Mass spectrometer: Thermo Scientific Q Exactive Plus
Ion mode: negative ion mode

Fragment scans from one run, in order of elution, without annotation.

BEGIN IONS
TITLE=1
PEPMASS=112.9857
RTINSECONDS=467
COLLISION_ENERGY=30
50.0264 100
51.3285 93
58.0782 87
END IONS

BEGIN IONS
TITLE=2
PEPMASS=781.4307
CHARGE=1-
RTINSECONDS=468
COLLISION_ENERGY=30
61.9882 37
68.4673 65
68.4713 100
78.8448 33
80.4253 28
93.5660 40
97.4401 74
104.6984 29
107.2158 32
369.6519 36
END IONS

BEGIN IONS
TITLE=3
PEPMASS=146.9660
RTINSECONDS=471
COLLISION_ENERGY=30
61.9883 100
87.9252 5
102.9486 9
END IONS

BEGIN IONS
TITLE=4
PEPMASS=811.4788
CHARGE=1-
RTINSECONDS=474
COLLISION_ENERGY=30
61.9884 100
149.0887 22
285.9156 21
343.1604 24
END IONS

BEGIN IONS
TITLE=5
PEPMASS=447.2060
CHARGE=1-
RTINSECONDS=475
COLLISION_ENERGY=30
96.9600 23
447.2055 100
END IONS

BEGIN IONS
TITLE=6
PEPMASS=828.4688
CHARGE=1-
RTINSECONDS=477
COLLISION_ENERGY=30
61.9883 100
END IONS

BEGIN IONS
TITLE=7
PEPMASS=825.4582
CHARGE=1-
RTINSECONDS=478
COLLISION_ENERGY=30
61.9884 98
77.9134 66
130.0721 71
713.1770 100
END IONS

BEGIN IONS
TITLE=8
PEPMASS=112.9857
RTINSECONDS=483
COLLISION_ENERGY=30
56.4935 100
104.4850 99
END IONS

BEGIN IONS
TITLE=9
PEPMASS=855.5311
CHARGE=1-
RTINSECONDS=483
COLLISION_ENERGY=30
60.0901 20
61.9715 22
61.9883 100
75.9613 20
193.1068 23
272.1869 21
320.7730 23
407.1775 22
475.0835 23
592.4207 22
738.9190 25
747.6822 26
END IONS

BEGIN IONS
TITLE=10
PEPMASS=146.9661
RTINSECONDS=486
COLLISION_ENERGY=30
61.9883 100
87.9251 4
102.9486 12
123.9464 3
END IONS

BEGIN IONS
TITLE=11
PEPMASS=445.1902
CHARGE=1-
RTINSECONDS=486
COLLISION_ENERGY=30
96.9599 32
257.1649 1
445.1896 100
END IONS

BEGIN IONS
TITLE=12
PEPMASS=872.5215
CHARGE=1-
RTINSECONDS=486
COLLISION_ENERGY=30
61.9883 100
END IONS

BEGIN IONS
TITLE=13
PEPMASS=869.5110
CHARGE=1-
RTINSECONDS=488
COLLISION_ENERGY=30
161.8365 62
490.1864 80
509.3644 70
633.8971 83
646.5254 73
674.1345 77
690.0201 75
772.3234 100
800.5953 71
END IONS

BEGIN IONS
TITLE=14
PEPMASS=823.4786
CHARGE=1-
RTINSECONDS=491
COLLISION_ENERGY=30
59.0137 8
61.0293 3
72.9929 9
75.0088 5
87.9919 3
101.0242 10
105.0557 6
222.7475 3
237.0584 3
695.0645 3
702.8348 3
772.4014 3
823.4771 100
END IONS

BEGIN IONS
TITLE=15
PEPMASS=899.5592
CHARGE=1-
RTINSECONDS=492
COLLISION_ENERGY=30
209.2530 69
523.4875 87
695.9729 92
772.7297 100
892.7160 91
END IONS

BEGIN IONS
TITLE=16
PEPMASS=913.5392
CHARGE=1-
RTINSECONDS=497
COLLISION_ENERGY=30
107.0827 72
110.0425 88
116.9069 63
166.9252 65
278.8151 66
304.0956 70
442.1155 88
548.5226 87
772.7100 100
787.9033 83
886.8414 78
END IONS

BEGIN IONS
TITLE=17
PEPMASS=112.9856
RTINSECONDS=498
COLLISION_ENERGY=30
54.9914 84
64.6155 82
75.3629 89
91.3206 100
97.4383 96
102.3963 83
107.4268 83
END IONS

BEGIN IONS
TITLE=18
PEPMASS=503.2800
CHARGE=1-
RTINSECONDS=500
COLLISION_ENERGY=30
52.9950 13
67.9145 27
67.9193 60
115.0398 15
147.1713 12
239.1656 40
273.1530 43
360.1851 100
374.2029 15
445.7872 14
END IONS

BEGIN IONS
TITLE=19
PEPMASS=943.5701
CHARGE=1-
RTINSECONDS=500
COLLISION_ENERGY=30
271.9477 58
273.1442 60
289.7271 59
426.1014 62
668.9181 65
772.7000 100
END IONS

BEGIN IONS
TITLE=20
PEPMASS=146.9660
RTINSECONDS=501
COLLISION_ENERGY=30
61.9883 100
87.9254 3
102.9485 12
123.9460 3
END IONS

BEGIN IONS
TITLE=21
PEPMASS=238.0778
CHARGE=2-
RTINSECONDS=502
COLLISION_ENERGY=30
51.4875 2
54.5539 2
56.5268 2
66.7651 2
84.8233 2
96.9599 67
97.4409 3
111.8452 3
145.9001 4
152.0285 2
201.1981 2
238.0774 100
263.7818 2
379.1927 13
380.1984 3
END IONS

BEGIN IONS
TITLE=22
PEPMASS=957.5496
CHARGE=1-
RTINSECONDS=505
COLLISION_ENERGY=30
118.0833 88
318.6952 79
695.2067 83
772.4257 100
END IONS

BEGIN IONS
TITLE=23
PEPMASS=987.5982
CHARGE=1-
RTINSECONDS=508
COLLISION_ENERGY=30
69.0183 67
91.8846 72
223.0883 100
314.7010 77
452.2654 83
639.6385 79
772.2511 90
830.0529 74
837.6277 89
845.4351 87
856.5510 76
END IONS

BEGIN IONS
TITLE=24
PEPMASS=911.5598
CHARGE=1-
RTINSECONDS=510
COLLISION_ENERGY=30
72.9930 13
101.0242 14
105.0557 6
537.0281 4
551.3898 4
911.5610 100
END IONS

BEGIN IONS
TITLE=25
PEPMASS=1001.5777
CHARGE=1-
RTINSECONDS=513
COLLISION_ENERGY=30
70.5132 69
70.6219 94
75.8076 73
102.7655 90
107.2386 100
110.6010 77
158.2154 77
309.0167 97
351.9196 96
783.3959 98
END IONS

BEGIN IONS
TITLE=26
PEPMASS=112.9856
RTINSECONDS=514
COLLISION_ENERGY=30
50.3084 92
61.2091 100
69.3765 94
72.0755 95
END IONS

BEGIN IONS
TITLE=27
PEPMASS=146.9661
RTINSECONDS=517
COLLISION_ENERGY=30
61.9883 100
87.9252 4
102.9486 10
END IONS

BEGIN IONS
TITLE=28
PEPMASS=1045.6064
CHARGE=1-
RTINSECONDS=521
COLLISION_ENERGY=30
75.1021 75
79.9828 80
93.0936 68
519.4025 79
848.8581 100
957.5811 79
END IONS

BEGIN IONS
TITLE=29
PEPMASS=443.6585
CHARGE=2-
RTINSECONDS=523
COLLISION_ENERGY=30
68.0377 15
97.4375 8
119.0027 19
120.0818 13
121.0293 32
121.0770 5
124.0767 23
133.0766 4
135.0925 6
159.0565 3
164.0721 5
165.0190 9
170.9989 3
172.0078 6
186.0453 32
186.5462 6
197.9867 17
208.0403 13
208.5424 4
209.0449 19
224.9977 5
230.0352 25
238.0057 6
239.0131 35
252.0082 22
257.1668 5
258.1624 6
289.1563 8
292.0795 5
292.5769 100
293.0785 24
372.0905 4
445.1902 5
694.4711 4
772.3540 4
880.5223 4
END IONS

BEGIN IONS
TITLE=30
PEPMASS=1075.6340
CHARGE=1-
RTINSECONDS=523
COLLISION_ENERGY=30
222.8258 92
283.9261 85
772.4188 90
864.8389 100
930.3948 98
END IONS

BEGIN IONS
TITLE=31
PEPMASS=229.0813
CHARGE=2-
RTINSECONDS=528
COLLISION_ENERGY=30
51.7792 2
69.0715 7
69.4563 2
72.9928 6
75.0085 5
96.9599 14
97.4396 3
159.6254 3
185.1183 5
199.8020 2
206.0783 3
229.0809 100
264.4544 2
272.4386 2
282.9023 3
352.3746 2
383.1517 19
END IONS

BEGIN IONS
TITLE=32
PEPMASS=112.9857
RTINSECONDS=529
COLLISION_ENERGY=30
50.4354 90
53.5087 96
61.5018 87
64.3817 100
82.2658 88
88.3090 86
89.4518 90
END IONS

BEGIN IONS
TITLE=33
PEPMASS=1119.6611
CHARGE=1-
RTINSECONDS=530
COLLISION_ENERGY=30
79.7139 86
420.4650 100
END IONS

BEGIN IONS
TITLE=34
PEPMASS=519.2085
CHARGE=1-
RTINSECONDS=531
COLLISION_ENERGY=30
55.9652 13
67.8908 100
133.0683 11
273.8167 11
358.7285 12
END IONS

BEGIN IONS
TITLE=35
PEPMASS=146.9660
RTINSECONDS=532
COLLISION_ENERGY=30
61.9883 100
68.9504 5
78.9414 2
87.9251 4
102.9487 12
END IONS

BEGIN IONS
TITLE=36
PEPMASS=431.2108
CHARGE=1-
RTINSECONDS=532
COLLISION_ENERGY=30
52.0047 1
61.9882 1
77.0934 1
96.9600 27
133.1210 1
150.9171 1
431.2104 100
END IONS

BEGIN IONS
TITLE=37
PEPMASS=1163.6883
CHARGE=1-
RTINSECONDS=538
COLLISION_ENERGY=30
87.0073 79
97.0673 57
228.0829 78
270.9256 64
324.9960 97
340.4087 74
703.1901 84
772.1788 100
END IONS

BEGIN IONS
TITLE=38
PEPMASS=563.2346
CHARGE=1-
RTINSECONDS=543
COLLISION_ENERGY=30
55.0367 36
59.0143 34
63.9187 38
67.0876 41
68.0326 59
68.0356 100
68.0386 87
519.8796 53
END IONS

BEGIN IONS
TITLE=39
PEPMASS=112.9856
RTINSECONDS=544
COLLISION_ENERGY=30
53.0974 69
59.7746 69
97.4398 100
102.3686 77
108.3974 73
END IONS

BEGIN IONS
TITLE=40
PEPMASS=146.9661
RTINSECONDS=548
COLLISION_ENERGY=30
61.9883 100
87.9251 5
102.9487 14
123.9463 3
END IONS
